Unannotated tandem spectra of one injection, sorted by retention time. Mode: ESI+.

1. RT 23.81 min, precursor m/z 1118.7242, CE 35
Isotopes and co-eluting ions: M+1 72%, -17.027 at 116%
mz = [1090.516, 1111.829, 808.133, 553.069, 964.379, 1036.647, 1068.617, 668.157];
intensity = [1.00, 0.86, 0.76, 0.68, 0.66, 0.38, 0.31, 0.26];

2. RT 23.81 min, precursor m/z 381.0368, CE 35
mz = [312.992, 311.991];
intensity = [1.00, 0.32];

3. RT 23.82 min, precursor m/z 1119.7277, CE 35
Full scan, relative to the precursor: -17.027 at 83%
mz = [1005.302, 650.682, 1031.371, 962.257];
intensity = [1.00, 0.15, 0.12, 0.07];

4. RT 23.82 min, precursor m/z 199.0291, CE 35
mz = [81.028, 121.149, 95.074, 93.053, 114.132, 111.084, 128.152, 72.083, 163.204, 180.189, 67.045, 181.164, 156.144, 158.108, 82.098, 142.073, 71.063, 84.098, 110.082, 182.144, 101.115, 129.172];
intensity = [1.00, 0.83, 0.72, 0.71, 0.62, 0.61, 0.47, 0.38, 0.29, 0.27, 0.26, 0.24, 0.22, 0.22, 0.21, 0.20, 0.19, 0.18, 0.14, 0.08, 0.08, 0.06];

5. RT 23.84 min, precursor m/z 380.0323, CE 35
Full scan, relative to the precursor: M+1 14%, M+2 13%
mz = [311.942];
intensity = [1.00];

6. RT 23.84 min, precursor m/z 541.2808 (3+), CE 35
mz = [736.523, 491.372, 509.689, 525.768, 497.722, 679.735, 680.386];
intensity = [1.00, 0.14, 0.10, 0.07, 0.03, 0.03, 0.02];

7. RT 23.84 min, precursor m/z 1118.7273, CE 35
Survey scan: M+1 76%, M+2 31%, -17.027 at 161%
mz = [1099.911, 1089.040, 982.993, 340.501];
intensity = [1.00, 0.65, 0.36, 0.25];

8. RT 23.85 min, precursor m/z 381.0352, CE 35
mz = [313.014, 312.135];
intensity = [1.00, 0.40];

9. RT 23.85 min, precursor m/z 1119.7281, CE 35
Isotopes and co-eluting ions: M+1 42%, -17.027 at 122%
mz = [1101.351, 855.299, 1087.312, 523.367];
intensity = [1.00, 0.94, 0.89, 0.59];

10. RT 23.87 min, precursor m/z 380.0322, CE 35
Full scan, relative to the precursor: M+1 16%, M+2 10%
mz = [311.977];
intensity = [1.00];

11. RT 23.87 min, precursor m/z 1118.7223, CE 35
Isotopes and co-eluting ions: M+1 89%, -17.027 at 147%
mz = [664.902, 1100.630, 994.183, 726.250];
intensity = [1.00, 0.35, 0.09, 0.09];

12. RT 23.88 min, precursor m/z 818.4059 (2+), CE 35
mz = [786.605, 736.558, 680.006, 1164.522, 777.810, 1065.482, 778.503, 665.890, 1221.482, 1165.500, 800.807, 722.703, 472.263, 994.415, 744.174, 1358.612, 1066.315, 571.263, 801.710, 808.442, 1359.440, 1222.501];
intensity = [1.00, 0.50, 0.48, 0.37, 0.32, 0.22, 0.19, 0.14, 0.13, 0.13, 0.12, 0.10, 0.10, 0.09, 0.09, 0.08, 0.08, 0.07, 0.07, 0.06, 0.06, 0.05];

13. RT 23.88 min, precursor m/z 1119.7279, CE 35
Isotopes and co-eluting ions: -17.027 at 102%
mz = [388.011];
intensity = [1.00];

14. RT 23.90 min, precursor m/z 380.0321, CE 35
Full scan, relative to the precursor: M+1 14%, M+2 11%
mz = [311.917];
intensity = [1.00];

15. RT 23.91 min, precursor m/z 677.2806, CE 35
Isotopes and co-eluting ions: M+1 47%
mz = [659.051, 606.291, 641.294, 408.225, 609.805, 522.265, 545.411, 391.069, 611.373, 644.769, 201.051, 639.073, 365.070, 286.128, 367.355, 633.792];
intensity = [1.00, 0.69, 0.57, 0.54, 0.49, 0.48, 0.35, 0.35, 0.28, 0.27, 0.26, 0.26, 0.26, 0.21, 0.17, 0.14];

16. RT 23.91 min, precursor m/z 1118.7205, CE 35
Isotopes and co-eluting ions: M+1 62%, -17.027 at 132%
mz = [1089.413, 1020.329, 1086.564, 834.518, 1100.628, 370.258, 565.392];
intensity = [1.00, 0.24, 0.14, 0.11, 0.07, 0.05, 0.04];

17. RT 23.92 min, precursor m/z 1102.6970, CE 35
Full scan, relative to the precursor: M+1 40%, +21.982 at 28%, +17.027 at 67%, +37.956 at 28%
mz = [666.262, 665.242, 1084.480, 648.294, 1044.398, 647.269, 486.322, 608.241, 485.466, 893.280, 892.323, 971.369, 607.135, 745.719, 357.175, 835.428, 487.329, 392.251, 713.075, 514.200, 339.113, 391.442];
intensity = [1.00, 0.84, 0.49, 0.38, 0.31, 0.25, 0.23, 0.20, 0.20, 0.18, 0.17, 0.15, 0.09, 0.07, 0.07, 0.07, 0.07, 0.07, 0.06, 0.05, 0.05, 0.04];

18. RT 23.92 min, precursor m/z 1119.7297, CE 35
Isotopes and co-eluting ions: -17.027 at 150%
mz = [875.725, 755.053, 541.235, 731.273, 1101.328, 907.092, 1040.447];
intensity = [1.00, 0.59, 0.55, 0.45, 0.45, 0.42, 0.21];

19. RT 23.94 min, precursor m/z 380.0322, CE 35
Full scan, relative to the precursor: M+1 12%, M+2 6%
mz = [311.904];
intensity = [1.00];

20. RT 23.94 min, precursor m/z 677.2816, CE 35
mz = [587.157, 658.972, 535.492, 520.142, 384.407, 524.362, 621.521, 539.365, 515.339, 522.683, 473.694, 662.107, 620.348, 627.204, 497.124, 452.208, 650.991, 599.325, 471.368, 659.592, 645.017, 278.271];
intensity = [1.00, 0.95, 0.86, 0.62, 0.60, 0.58, 0.57, 0.56, 0.55, 0.48, 0.45, 0.39, 0.36, 0.36, 0.32, 0.27, 0.26, 0.23, 0.22, 0.19, 0.18, 0.16];

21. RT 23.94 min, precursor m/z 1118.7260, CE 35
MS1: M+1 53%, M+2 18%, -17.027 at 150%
mz = [1102.819, 599.335, 1003.390, 1064.495, 893.189, 956.320];
intensity = [1.00, 0.92, 0.43, 0.42, 0.28, 0.13];

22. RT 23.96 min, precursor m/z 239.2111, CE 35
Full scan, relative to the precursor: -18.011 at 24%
mz = [221.133, 133.158, 81.053, 197.030, 202.224, 208.893, 203.096, 175.115, 155.187, 198.142, 165.167, 183.110, 225.756, 210.944, 168.176, 204.796, 200.892, 221.992, 77.042, 141.084, 166.948, 229.736];
intensity = [1.00, 0.23, 0.16, 0.14, 0.12, 0.12, 0.11, 0.10, 0.09, 0.09, 0.07, 0.07, 0.06, 0.06, 0.06, 0.05, 0.03, 0.03, 0.03, 0.03, 0.03, 0.02];

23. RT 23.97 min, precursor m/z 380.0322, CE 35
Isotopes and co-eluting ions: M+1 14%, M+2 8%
mz = [311.910];
intensity = [1.00];

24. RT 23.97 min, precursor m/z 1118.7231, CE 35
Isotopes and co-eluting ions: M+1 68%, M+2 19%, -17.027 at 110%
mz = [1101.198, 777.259, 666.444, 472.833, 1073.107, 682.069, 877.446];
intensity = [1.00, 0.67, 0.41, 0.36, 0.21, 0.18, 0.16];

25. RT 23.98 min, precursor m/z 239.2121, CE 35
mz = [221.219, 133.133, 198.110, 167.093, 166.083, 171.162, 143.013, 154.929, 196.145, 229.967, 210.974, 161.043, 111.083, 201.211, 208.259, 71.065, 193.105, 204.159, 210.038, 183.222, 201.932];
intensity = [1.00, 0.46, 0.43, 0.21, 0.17, 0.15, 0.14, 0.14, 0.12, 0.11, 0.11, 0.09, 0.08, 0.07, 0.07, 0.06, 0.05, 0.05, 0.05, 0.04, 0.02];

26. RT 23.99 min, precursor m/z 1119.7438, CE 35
mz = [963.052, 951.595, 788.612];
intensity = [1.00, 0.88, 0.18];

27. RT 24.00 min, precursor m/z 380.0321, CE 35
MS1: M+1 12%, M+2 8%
mz = [311.913];
intensity = [1.00];

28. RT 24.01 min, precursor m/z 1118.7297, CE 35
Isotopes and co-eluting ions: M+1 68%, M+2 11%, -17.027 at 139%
mz = [666.656, 1100.200, 680.492, 872.461, 355.257, 922.452, 648.469, 857.394];
intensity = [1.00, 0.46, 0.40, 0.32, 0.27, 0.20, 0.20, 0.20];

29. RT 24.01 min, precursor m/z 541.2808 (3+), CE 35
mz = [736.502, 491.349, 509.637, 525.720, 497.900, 679.775, 737.401, 582.838, 680.444];
intensity = [1.00, 0.12, 0.09, 0.08, 0.05, 0.04, 0.03, 0.03, 0.02];

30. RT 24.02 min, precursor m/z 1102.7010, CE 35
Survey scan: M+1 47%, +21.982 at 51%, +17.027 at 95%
mz = [666.304, 665.260, 1084.586, 1044.318, 648.325, 647.231, 486.225, 485.174, 892.265, 607.188, 971.412, 746.349, 608.234, 339.199, 505.302, 893.228, 487.208, 745.218, 504.268, 599.326, 632.364, 356.939];
intensity = [1.00, 0.61, 0.48, 0.34, 0.29, 0.22, 0.22, 0.14, 0.12, 0.08, 0.08, 0.08, 0.07, 0.07, 0.06, 0.06, 0.05, 0.05, 0.04, 0.04, 0.04, 0.04];

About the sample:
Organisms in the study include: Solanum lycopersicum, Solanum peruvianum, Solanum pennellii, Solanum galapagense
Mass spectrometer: LTQ-FT (Thermo Fisher Scientific)
This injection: cultivar: Furikoma; organism: Solanum lycopersicum; tissue: fruit
Study: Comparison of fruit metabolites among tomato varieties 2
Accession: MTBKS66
